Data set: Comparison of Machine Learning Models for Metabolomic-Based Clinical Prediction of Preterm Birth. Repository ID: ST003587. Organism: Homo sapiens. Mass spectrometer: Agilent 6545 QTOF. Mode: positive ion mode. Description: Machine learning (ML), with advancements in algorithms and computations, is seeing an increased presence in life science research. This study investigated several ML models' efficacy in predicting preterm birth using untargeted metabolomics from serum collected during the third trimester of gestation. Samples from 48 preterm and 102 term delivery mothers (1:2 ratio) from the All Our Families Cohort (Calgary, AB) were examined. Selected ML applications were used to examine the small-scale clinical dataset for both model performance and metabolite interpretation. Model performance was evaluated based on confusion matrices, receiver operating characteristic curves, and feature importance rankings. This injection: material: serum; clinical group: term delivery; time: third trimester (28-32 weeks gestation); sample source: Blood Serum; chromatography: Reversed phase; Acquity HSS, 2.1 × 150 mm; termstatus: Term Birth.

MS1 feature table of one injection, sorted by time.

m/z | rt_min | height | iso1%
246.118 | 7.27 | 1.0e3 | -
327.140 | 7.27 | 8.9e2 | -
57.069 | 7.28 | 2.4e3 | -
170.083 | 7.28 | 1.6e3 | -
313.096 | 7.28 | 2.2e3 | -
150.071 | 7.28 | 1.8e3 | -
208.169 | 7.28 | 1.8e3 | -
242.143 | 7.28 | 7.7e2 | -
191.104 | 7.29 | 1.1e3 | -
499.249 | 7.29 | 3.6e3 | 22
283.151 | 7.29 | 1.6e3 | -
418.234 | 7.29 | 9.8e2 | 35
266.178 | 7.29 | 8.3e2 | -
389.249 | 7.31 | 5.0e3 | -
265.176 | 7.31 | 5.0e3 | -
433.274 | 7.31 | 3.1e3 | 21
295.069 | 7.31 | 1.2e3 | -
247.130 | 7.32 | 4.3e3 | 15
440.247 | 7.32 | 9.5e2 | 40
158.962 | 7.32 | 4.5e3 | -
477.300 | 7.33 | 2.1e3 | -
219.098 | 7.33 | 1.2e3 | -
193.120 | 7.34 | 1.8e3 | -
255.156 | 7.34 | 1.0e3 | -
329.194 | 7.35 | 8.4e2 | -
185.153 | 7.35 | 8.0e2 | -
499.235 | 7.35 | 1.2e3 | 32
239.127 | 7.36 | 6.0e3 | -
296.255 | 7.36 | 2.3e3 | 18
105.033 | 7.36 | 1.4e3 | -
323.079 | 7.36 | 1.4e3 | -
337.198 | 7.36 | 1.3e3 | -
281.113 | 7.36 | 1.0e3 | -
163.075 | 7.36 | 6.0e3 | 10
159.554 | 7.36 | 1.6e3 | -
390.249 | 7.37 | 2.2e3 | 21
69.994 | 7.37 | 1.8e3 | -
275.123 | 7.37 | 1.1e3 | -
355.143 | 7.37 | 1.9e3 | 25
271.049 | 7.37 | 1.7e3 | -
243.054 | 7.37 | 1.6e3 | -
391.208 | 7.37 | 1.6e3 | 28
249.109 | 7.37 | 1.6e3 | -
199.180 | 7.37 | 1.6e3 | -
210.079 | 7.37 | 1.6e3 | -
216.097 | 7.37 | 1.5e3 | -
355.209 | 7.37 | 1.5e3 | 28
337.161 | 7.38 | 4.0e3 | -
311.182 | 7.38 | 3.9e3 | 16
90.507 | 7.38 | 3.1e3 | -
169.053 | 7.38 | 1.9e3 | -
237.146 | 7.38 | 1.0e3 | -
221.162 | 7.38 | 1.0e3 | -
259.129 | 7.38 | 9.6e2 | -
206.088 | 7.38 | 9.4e2 | -
565.353 | 7.39 | 8.0e2 | -
70.991 | 7.39 | 7.7e2 | -
263.161 | 7.39 | 1.6e3 | -
233.113 | 7.40 | 2.4e3 | 14
205.143 | 7.40 | 1.5e3 | -
239.103 | 7.40 | 1.4e3 | -
301.284 | 7.40 | 1.3e3 | -
87.044 | 7.40 | 1.1e3 | -
332.182 | 7.40 | 3.3e3 | -
230.247 | 7.40 | 2.1e3 | 14
156.138 | 7.40 | 1.2e3 | -
387.204 | 7.40 | 1.1e3 | 30
402.168 | 7.40 | 1.0e3 | 39
256.190 | 7.40 | 9.3e2 | -
299.146 | 7.40 | 8.9e2 | -
172.028 | 7.41 | 3.9e3 | -
278.172 | 7.41 | 3.8e3 | -
263.122 | 7.41 | 3.1e3 | 14
563.244 | 7.41 | 1.2e3 | 30
231.125 | 7.41 | 8.7e2 | -
309.128 | 7.41 | 4.9e3 | 15
306.167 | 7.41 | 1.1e3 | -
605.354 | 7.41 | 8.0e2 | 37
109.101 | 7.42 | 1.8e3 | -
357.192 | 7.42 | 1.6e3 | 36
369.188 | 7.42 | 1.2e3 | -
377.191 | 7.42 | 7.6e2 | -
248.117 | 7.42 | 2.9e3 | 32
183.069 | 7.42 | 2.9e3 | -
288.288 | 7.42 | 8.8e2 | -
231.143 | 7.42 | 8.6e2 | -
393.079 | 7.42 | 8.0e2 | -
459.291 | 7.43 | 5.9e3 | -
461.268 | 7.43 | 5.6e3 | -
230.143 | 7.43 | 3.7e3 | 37
107.967 | 7.43 | 3.5e3 | -
57.069 | 7.43 | 3.1e3 | -
355.194 | 7.43 | 2.7e3 | 38
367.171 | 7.43 | 2.1e3 | 29
356.194 | 7.43 | 2.1e3 | 42
606.238 | 7.43 | 8.2e2 | -
371.097 | 7.44 | 4.5e3 | -
188.000 | 7.44 | 4.0e3 | -
190.001 | 7.44 | 2.7e3 | -
365.124 | 7.44 | 2.4e3 | 19
475.256 | 7.44 | 2.2e3 | 26
512.202 | 7.44 | 2.2e3 | 26
319.082 | 7.44 | 1.7e3 | -
366.181 | 7.44 | 1.5e3 | 41
405.078 | 7.44 | 1.4e3 | -
321.083 | 7.44 | 1.3e3 | -
511.232 | 7.44 | 1.0e3 | -
287.130 | 7.44 | 7.7e2 | -
349.204 | 7.44 | 5.8e3 | 32
240.129 | 7.44 | 4.0e3 | 25
481.274 | 7.44 | 3.8e3 | 22
388.088 | 7.44 | 2.9e3 | 15
257.106 | 7.44 | 2.0e3 | -
243.941 | 7.44 | 1.9e3 | -
482.739 | 7.44 | 1.8e3 | 59
373.663 | 7.44 | 1.5e3 | 62
223.049 | 7.44 | 1.5e3 | -
488.225 | 7.44 | 1.3e3 | 32
226.951 | 7.44 | 1.1e3 | -
191.996 | 7.44 | 1.0e3 | -
145.122 | 7.44 | 9.5e2 | -
574.173 | 7.44 | 8.3e2 | -
259.136 | 7.44 | 7.8e2 | -
349.157 | 7.45 | 2.6e3 | 20
325.092 | 7.45 | 2.0e3 | 20
350.217 | 7.45 | 1.5e3 | 46
340.219 | 7.45 | 1.5e3 | -
456.283 | 7.45 | 1.5e3 | 48
460.295 | 7.45 | 1.2e3 | -
401.219 | 7.45 | 9.4e2 | -
589.248 | 7.45 | 8.8e2 | -
525.254 | 7.45 | 8.0e2 | -
359.182 | 7.45 | 7.7e2 | -
276.156 | 7.45 | 3.9e3 | -
364.117 | 7.45 | 1.2e3 | -
376.183 | 7.45 | 8.9e2 | -
290.268 | 7.46 | 4.6e3 | 17
351.208 | 7.46 | 9.7e2 | -
150.071 | 7.46 | 4.0e3 | -
423.197 | 7.46 | 1.1e3 | -
112.990 | 7.46 | 9.5e2 | -
245.114 | 7.47 | 2.7e3 | -
351.212 | 7.47 | 1.0e3 | -
185.153 | 7.47 | 1.2e3 | -
175.080 | 7.47 | 1.1e3 | -
289.139 | 7.48 | 8.6e2 | -
409.182 | 7.48 | 7.8e2 | -
280.188 | 7.48 | 7.7e2 | -
313.197 | 7.48 | 3.6e3 | 17
129.057 | 7.48 | 1.3e3 | -
315.177 | 7.48 | 1.3e3 | -
313.096 | 7.48 | 1.2e3 | -
387.233 | 7.48 | 8.6e2 | -
318.075 | 7.49 | 1.9e3 | -
235.130 | 7.49 | 1.6e3 | -
281.135 | 7.49 | 1.3e3 | -
310.200 | 7.49 | 1.3e3 | -
392.728 | 7.49 | 1.2e3 | 64
353.156 | 7.49 | 8.0e2 | -
233.151 | 7.50 | 1.3e3 | -
251.124 | 7.50 | 3.4e3 | -
303.155 | 7.50 | 2.5e3 | -
259.129 | 7.50 | 2.4e3 | 15
170.083 | 7.50 | 1.9e3 | 24
365.155 | 7.50 | 1.5e3 | -
236.134 | 7.50 | 8.7e2 | -
343.207 | 7.50 | 7.7e2 | -
293.134 | 7.51 | 1.9e3 | 16
261.145 | 7.51 | 1.6e3 | -
359.202 | 7.51 | 1.2e3 | 27
385.182 | 7.51 | 7.9e2 | -
263.161 | 7.51 | 4.8e3 | 15
325.162 | 7.51 | 1.1e3 | -
421.181 | 7.51 | 9.5e2 | -
293.171 | 7.52 | 3.2e3 | -
261.169 | 7.52 | 1.4e3 | -
311.145 | 7.52 | 1.2e3 | -
229.142 | 7.52 | 1.0e3 | -
403.229 | 7.52 | 1.0e3 | -
243.158 | 7.52 | 2.4e3 | 15
295.187 | 7.52 | 1.3e3 | -
163.112 | 7.53 | 3.0e3 | 12
211.130 | 7.53 | 2.7e3 | 13
272.257 | 7.54 | 1.5e3 | -
440.265 | 7.55 | 3.2e3 | -
233.106 | 7.55 | 2.4e3 | 19
139.111 | 7.55 | 8.7e2 | -
528.318 | 7.55 | 2.1e3 | 59
572.344 | 7.55 | 1.3e3 | 57
437.787 | 7.55 | 8.2e2 | 56
550.331 | 7.56 | 1.7e3 | 55
594.357 | 7.56 | 1.0e3 | 54
481.814 | 7.56 | 9.7e2 | -
525.840 | 7.56 | 8.2e2 | 48
462.278 | 7.56 | 3.0e3 | 21
484.291 | 7.56 | 2.9e3 | 53
506.305 | 7.56 | 2.6e3 | 50
440.767 | 7.56 | 1.5e3 | -
206.151 | 7.56 | 1.2e3 | -
769.489 | 7.56 | 9.5e2 | -
